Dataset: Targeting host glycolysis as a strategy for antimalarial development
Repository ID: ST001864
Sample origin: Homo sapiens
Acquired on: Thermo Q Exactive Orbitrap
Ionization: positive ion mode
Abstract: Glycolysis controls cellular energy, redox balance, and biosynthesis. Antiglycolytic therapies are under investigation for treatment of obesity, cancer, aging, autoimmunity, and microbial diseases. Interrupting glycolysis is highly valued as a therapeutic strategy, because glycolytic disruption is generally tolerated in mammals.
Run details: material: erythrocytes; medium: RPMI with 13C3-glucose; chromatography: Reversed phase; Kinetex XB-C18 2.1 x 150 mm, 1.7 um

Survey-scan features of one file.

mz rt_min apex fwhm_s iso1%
140.962 0.08 4.8e4 5 -
181.951 0.08 4.7e4 5 -
120.048 0.09 5.1e4 9 -
100.080 0.10 6.8e4 7 -
131.123 0.10 5.8e4 5 -
196.910 0.10 4.7e4 3 -
172.097 0.12 5.1e4 9 -
163.050 0.12 4.6e4 9 -
201.123 0.14 5.5e4 9 -
223.169 0.15 4.7e4 5 -
209.922 0.19 4.7e4 8 -
110.105 0.19 4.3e4 6 -
91.058 0.19 4.1e4 7 -
131.107 0.20 5.1e4 5 -
168.065 0.21 5.2e4 5 -
159.965 0.22 7.0e4 11 -
142.098 0.22 4.3e4 7 -
220.118 0.24 1.9e5 7 -
99.013 0.24 1.6e5 9 -
196.910 0.25 1.8e5 16 -
198.907 0.25 1.3e5 15 -
78.000 0.27 1.6e5 41 -
150.944 0.27 9.8e4 22 -
203.931 0.28 3.1e5 8 -
205.928 0.28 1.9e5 7 -
180.915 0.28 1.6e5 7 -
221.941 0.28 1.6e5 7 -
198.925 0.28 1.4e5 7 -
117.006 0.28 1.3e5 39 -
100.014 0.28 9.7e4 8 -
175.909 0.28 8.7e4 6 -
302.825 0.28 8.5e4 5 -
310.855 0.28 7.4e4 5 -
216.936 0.28 6.0e4 4 -
170.961 0.29 3.1e5 21 -
213.983 0.29 2.1e5 21 -
165.983 0.29 1.7e5 45 -
298.829 0.29 1.2e5 8 -
300.826 0.29 1.2e5 8 -
209.944 0.29 1.2e5 23 -
223.938 0.29 1.1e5 41 -
182.912 0.29 9.0e4 7 -
200.922 0.29 8.8e4 6 -
311.837 0.29 8.2e4 5 -
193.920 0.29 6.4e4 5 -
147.945 0.30 2.7e5 23 -
97.515 0.30 2.6e5 5 -
173.957 0.30 1.2e5 23 -
186.928 0.30 1.1e5 25 -
164.946 0.30 7.2e4 7 -
313.834 0.30 7.0e4 5 -
181.159 0.30 6.7e4 7 -
160.970 0.30 6.6e4 4 -
162.949 0.31 3.0e5 37 -
142.967 0.31 2.7e5 45 -
110.911 0.31 2.5e5 9 -
302.800 0.31 1.9e5 21 -
128.922 0.31 1.9e5 16 -
146.935 0.31 1.7e5 31 -
132.930 0.31 1.3e5 28 -
308.858 0.31 1.1e5 9 -
187.962 0.31 1.1e5 21 -
168.917 0.31 7.5e4 7 -
147.969 0.31 5.7e4 3 -
129.935 0.32 2.6e5 19 -
121.967 0.32 2.1e5 10 -
304.797 0.32 1.7e5 21 -
167.951 0.32 1.7e5 17 -
146.980 0.32 1.6e5 7 -
97.969 0.32 1.2e5 44 -
160.972 0.32 1.1e5 9 -
171.959 0.32 1.1e5 32 -
103.956 0.32 8.2e4 5 -
123.965 0.32 8.0e4 7 -
285.842 0.32 7.7e4 6 -
155.994 0.32 7.5e4 15 -
208.954 0.32 6.3e4 5 -
229.907 0.33 2.1e5 27 -
152.074 0.34 6.4e4 6 -
100.073 0.34 6.2e4 4 -
74.063 0.37 8.2e4 3 -
195.138 0.38 6.7e4 4 -
77.071 0.40 7.0e4 6 -
166.050 0.41 7.7e4 8 -
231.970 0.41 7.5e4 18 -
126.103 0.41 6.8e4 13 -
183.175 0.41 6.6e4 10 -
117.070 0.41 6.5e4 9 -
211.941 0.42 2.3e5 42 -
148.944 0.43 9.7e4 28 -
206.891 0.43 8.8e4 21 -
119.951 0.43 8.8e4 41 -
129.055 0.43 8.1e4 7 -
137.046 0.43 6.8e4 17 -
167.082 0.43 6.2e4 11 -
284.834 0.44 1.3e5 35 -
213.960 0.44 1.2e5 44 -
132.933 0.44 9.2e4 5 -
137.923 0.44 8.1e4 35 -
100.080 0.44 7.2e4 19 -
